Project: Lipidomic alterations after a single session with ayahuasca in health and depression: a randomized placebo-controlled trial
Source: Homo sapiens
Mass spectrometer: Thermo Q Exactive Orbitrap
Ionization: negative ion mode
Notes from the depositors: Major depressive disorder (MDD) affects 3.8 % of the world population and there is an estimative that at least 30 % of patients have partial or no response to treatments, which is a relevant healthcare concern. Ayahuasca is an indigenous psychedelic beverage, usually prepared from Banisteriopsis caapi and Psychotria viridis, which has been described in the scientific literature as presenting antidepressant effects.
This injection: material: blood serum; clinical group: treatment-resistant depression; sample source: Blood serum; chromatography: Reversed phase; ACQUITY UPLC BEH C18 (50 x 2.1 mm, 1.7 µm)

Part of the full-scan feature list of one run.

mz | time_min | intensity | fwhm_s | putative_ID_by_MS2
421.2994 | 11.77 | 9.3e5 | 97 |
393.2678 | 11.77 | 8.2e5 | 93 |
300.2626 | 11.77 | 6.2e5 | 101 |
253.2173 | 11.77 | 5.3e5 | 74 |
259.1552 | 11.78 | 6.7e5 | 105 |
283.1916 | 11.78 | 6.2e5 | 104 |
389.2183 | 11.78 | 4.4e5 | 28 |
187.0976 | 11.78 | 4.4e5 | 88 |
361.1870 | 11.79 | 4.6e5 | 65 |
683.5946 | 11.80 | 7.5e5 | 143 |
228.2049 | 11.80 | 5.9e5 | 71 |
325.2383 | 11.80 | 4.7e5 | 55 |
317.1604 | 11.84 | 8.2e5 | 89 |
357.1919 | 11.84 | 5.9e5 | 82 |
337.2361 | 11.85 | 1.3e6 | 116 |
192.1394 | 11.85 | 4.6e5 | 72 |
185.1547 | 11.89 | 9.5e5 | 114 |
421.2028 | 11.89 | 6.2e5 | 107 |
423.3844 | 11.89 | 6.2e5 | 94 |
186.1135 | 11.89 | 5.6e5 | 96 |
301.1656 | 11.89 | 5.5e5 | 75 |
113.0609 | 11.90 | 5.2e5 | 96 |
171.1027 | 11.91 | 1.6e6 | 130 | C9H15O3-
297.2799 | 11.91 | 6.0e5 | 88 |
327.2540 | 11.91 | 5.7e5 | 93 |
343.1762 | 11.91 | 4.4e5 | 78 |
255.2330 | 11.94 | 1.5e7 | 121 |
284.2677 | 11.94 | 3.5e6 | 111 |
213.1497 | 11.94 | 1.6e6 | 105 |
387.2026 | 11.94 | 6.4e5 | 78 |
259.1187 | 11.94 | 5.8e5 | 119 |
281.2486 | 11.95 | 9.5e5 | 96 |
311.2955 | 11.95 | 5.5e5 | 66 |
137.0275 | 11.96 | 6.1e5 | 14 |
285.2072 | 11.96 | 5.9e5 | 103 |
207.0121 | 11.97 | 1.8e6 | 122 |
375.2027 | 11.97 | 4.9e5 | 64 |
375.1662 | 11.97 | 4.9e5 | 67 |
241.2173 | 11.98 | 2.7e6 | 123 |
297.2435 | 11.98 | 2.1e6 | 104 |
